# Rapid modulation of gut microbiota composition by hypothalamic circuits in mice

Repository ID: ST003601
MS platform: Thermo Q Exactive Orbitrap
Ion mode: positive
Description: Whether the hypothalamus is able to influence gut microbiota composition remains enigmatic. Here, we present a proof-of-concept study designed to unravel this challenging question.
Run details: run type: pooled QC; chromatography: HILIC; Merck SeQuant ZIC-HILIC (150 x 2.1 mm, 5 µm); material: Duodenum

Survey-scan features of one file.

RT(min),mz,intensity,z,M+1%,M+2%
12.24,131.1179,1.5e5,-,-,-
12.24,97.0760,1.4e5,-,-,-
12.24,77.0912,1.4e5,-,-,-
12.24,134.0811,1.3e5,-,-,-
12.24,141.0659,1.3e5,-,-,-
12.24,103.0865,1.2e5,-,-,-
12.24,388.2536,1.2e5,-,-,-
12.24,326.1341,1.2e5,-,-,-
12.24,116.0817,1.2e5,-,-,-
12.24,144.0808,1.1e5,-,-,-
12.24,142.0973,1.1e5,-,-,-
12.24,145.0971,1.1e5,-,-,-
12.24,141.1023,1.1e5,-,-,-
12.24,110.0600,1.0e5,-,-,-
12.24,89.0709,1.0e5,-,-,-
12.24,119.0815,1.0e5,-,-,-
12.24,142.0862,9.6e4,-,-,-
12.24,229.1544,9.6e4,-,-,-
12.24,130.1226,9.5e4,-,-,-
12.24,136.0870,9.5e4,-,-,-
12.24,161.1071,9.2e4,-,-,-
12.24,73.0761,9.2e4,-,-,-
12.24,300.2014,9.1e4,-,-,-
12.24,126.0219,8.8e4,-,-,-
12.24,432.2798,8.8e4,-,-,-
12.24,347.1557,8.3e4,-,-,-
12.24,112.0870,8.0e4,-,-,-
12.24,154.0862,7.9e4,-,-,-
12.24,187.1077,7.9e4,-,-,-
12.24,156.0768,7.5e4,-,-,-
12.24,117.1023,7.4e4,-,-,-
12.24,405.1974,6.8e4,-,-,-
12.24,160.1332,6.8e4,-,-,-
12.24,126.0914,6.7e4,-,-,-
12.24,97.0397,6.1e4,-,-,-
12.24,98.0713,6.1e4,-,-,-
12.24,178.1226,5.8e4,-,-,-
12.24,152.1070,5.7e4,-,-,-
12.24,127.0502,5.6e4,-,-,-
12.24,256.1752,5.3e4,-,-,-
12.24,157.1084,5.1e4,-,-,-
12.24,160.0968,5.1e4,-,-,-
12.24,172.0967,4.8e4,-,-,-
12.24,144.1383,4.7e4,-,-,-
12.24,233.1497,4.6e4,-,-,-
12.29,156.0720,1.4e6,-,-,-
12.29,167.0896,1.4e6,-,-,-
12.29,176.1134,1.4e6,-,-,-
12.29,218.1134,8.2e5,-,-,-
12.29,70.0652,6.5e5,-,-,-
12.29,162.0760,5.5e5,-,-,-
12.29,172.1330,5.0e5,-,-,-
12.29,180.0866,4.5e5,-,-,-
12.29,125.0759,3.9e5,-,-,-
12.29,240.0953,3.2e5,-,-,-
12.29,132.0965,2.8e5,-,-,-
12.29,189.1232,2.8e5,-,-,-
12.29,203.1390,2.5e5,-,-,-
12.29,182.0812,2.2e5,-,-,-
12.29,126.0661,2.1e5,-,-,-
12.29,129.1047,1.9e5,-,-,-
12.29,153.0658,1.8e5,-,-,-
12.29,128.0818,1.8e5,-,-,-
12.29,485.3584,1.7e5,-,-,-
12.29,121.0811,1.6e5,-,-,-
12.29,164.0917,1.6e5,-,-,-
12.29,118.0817,1.4e5,-,-,-
12.29,758.5690,1.4e5,1,45,-
12.29,420.2084,1.2e5,-,-,-
12.29,173.0920,1.2e5,-,-,-
12.29,102.0662,1.2e5,-,-,-
12.29,243.1826,1.2e5,-,-,-
12.29,92.0706,1.1e5,-,-,-
12.29,112.0505,1.1e5,-,-,-
12.29,344.2275,1.1e5,-,-,-
12.29,138.0487,1.1e5,-,-,-
12.29,504.2810,9.6e4,-,-,-
12.29,155.0814,9.4e4,-,-,-
12.29,144.0655,9.4e4,-,-,-
12.29,119.0833,9.2e4,-,-,-
12.29,93.0448,8.5e4,-,-,-
12.29,124.0869,8.1e4,-,-,-
12.29,139.0865,7.9e4,-,-,-
12.29,75.0756,7.9e4,-,-,-
12.29,152.0819,6.8e4,-,-,-
12.29,136.0756,5.7e4,-,-,-
12.29,121.0688,5.6e4,-,-,-
12.29,75.0571,5.1e4,-,-,-
12.29,170.1175,4.9e4,-,-,-
12.29,204.1231,4.9e4,-,-,-
12.35,100.0757,1.5e6,-,-,-
12.35,204.0978,1.1e6,-,-,-
12.35,319.1609,9.0e5,-,-,-
12.35,84.0574,4.8e5,-,-,-
12.35,249.1079,4.0e5,-,-,-
12.35,341.1428,3.5e5,-,-,-
12.35,132.1060,2.3e5,-,-,-
12.35,407.2649,2.1e5,-,-,-
12.35,284.1254,1.7e5,-,-,-
12.35,349.0542,1.4e5,-,-,-
12.35,532.3241,1.1e5,-,-,-
12.35,266.6656,8.3e4,-,-,-
12.35,106.0685,7.5e4,-,-,-
12.35,533.3259,7.0e4,-,-,-
12.35,310.1130,5.8e4,-,-,-
12.35,742.2972,4.8e4,-,-,-
12.40,437.1334,2.7e5,-,-,-
12.40,142.1227,2.2e5,-,-,-
12.40,266.1231,7.7e4,-,-,-
12.45,141.1134,1.2e6,-,-,-
12.45,205.0819,4.4e5,-,-,-
12.45,247.1650,3.4e5,-,-,-
12.45,360.1874,1.7e5,-,-,-
12.45,425.2504,1.2e5,-,-,-
12.45,156.1383,1.0e5,-,-,-
12.45,205.1182,8.1e4,-,-,-
12.45,786.5996,7.1e4,1,70,-
12.45,387.2354,6.6e4,-,-,-
12.45,483.2921,5.7e4,-,-,-
12.45,112.0757,5.6e4,-,-,-
12.45,472.3486,5.3e4,-,-,-
12.51,230.1133,3.2e5,-,-,-
12.51,276.1578,3.1e5,-,-,-
12.51,204.0866,2.6e5,-,-,-
12.51,430.3020,2.2e5,-,-,-
12.51,291.1629,1.8e5,-,-,-
12.51,229.1182,1.7e5,-,-,-
12.51,435.2710,1.7e5,-,-,-
12.51,527.1581,1.7e5,-,-,-
12.51,81.0423,1.4e5,-,-,-
12.51,382.2445,1.4e5,-,-,-
12.51,302.0632,1.2e5,-,-,-
12.51,146.1175,7.8e4,-,-,-
12.51,190.1260,7.3e4,-,-,-
12.51,388.1821,6.4e4,-,-,-
12.51,504.3182,5.2e4,-,-,-
12.51,138.0549,5.1e4,-,-,-
12.56,640.4389,6.7e5,1,40,-
12.56,522.2027,3.4e5,-,-,-
12.56,333.1400,1.7e5,-,-,-
12.56,569.8275,1.0e5,-,-,-
12.56,499.2657,8.5e4,-,-,-
12.56,336.1650,8.3e4,-,-,-
12.56,403.1925,6.0e4,-,-,-
12.61,401.2868,4.7e5,1,16,-
12.61,113.0709,2.9e5,-,-,-
12.61,70.0653,2.5e5,-,-,-
12.61,594.3239,1.4e5,-,-,-
12.61,114.0550,8.5e4,-,-,-
12.67,83.0635,3.6e5,-,-,-
12.67,518.3085,7.1e4,-,-,-
12.67,469.2218,7.0e4,-,-,-
12.67,782.5679,6.6e4,-,-,-
12.67,402.2130,6.5e4,-,-,-
12.67,260.1239,4.8e4,-,-,-
12.72,198.0526,1.3e6,-,-,-
12.72,498.3396,7.0e5,1,22,-
12.72,122.0812,6.6e5,-,-,-
12.72,146.0924,3.1e5,-,-,-
12.72,129.1023,3.0e5,-,-,-
12.72,173.0209,2.0e5,-,-,-
12.72,264.0970,1.3e5,-,-,-
12.72,415.2910,1.2e5,-,-,-
12.72,140.0107,1.1e5,-,-,-
12.72,354.2131,1.0e5,-,-,-
12.72,98.9842,9.3e4,-,-,-
12.72,305.1452,8.6e4,-,-,-
12.72,510.3034,7.6e4,-,-,-
12.72,301.1503,6.1e4,-,-,-
12.72,96.0574,5.8e4,-,-,-
12.78,453.2817,1.5e6,1,20,-
12.78,248.1238,5.9e5,-,-,-
12.78,249.6733,2.8e5,2,25,-
12.78,472.3115,2.4e5,-,-,-
12.78,227.1444,2.4e5,-,-,-
12.78,610.3556,2.2e5,1,44,-
12.78,489.2303,1.8e5,-,-,-
12.78,145.9855,6.0e4,-,-,-
12.78,469.2400,5.4e4,-,-,-
12.78,235.6702,4.6e4,-,-,-
12.83,234.1083,7.8e5,-,-,-
12.83,314.1231,7.3e5,-,-,-
12.83,276.1188,5.2e5,-,-,-
12.83,470.3334,1.1e5,-,-,-
12.88,522.2028,9.7e5,1,22,-
12.88,124.1001,9.4e5,-,-,-
12.88,74.0601,9.4e5,-,-,-
12.88,123.0552,9.0e5,-,-,-
12.88,148.0968,3.9e5,-,-,-
12.88,353.1340,2.6e5,-,-,-
12.88,372.1876,2.1e5,-,-,-
12.88,527.1583,2.1e5,-,-,-
12.88,113.1073,1.7e5,-,-,-
12.88,315.2024,1.5e5,-,-,-
12.88,386.1851,1.0e5,-,-,-
12.88,451.2657,7.4e4,-,-,-
12.88,191.0663,7.2e4,-,-,-
12.88,458.3330,6.0e4,-,-,-
12.88,390.1976,5.6e4,-,-,-
12.94,144.9821,1.4e6,-,-,-
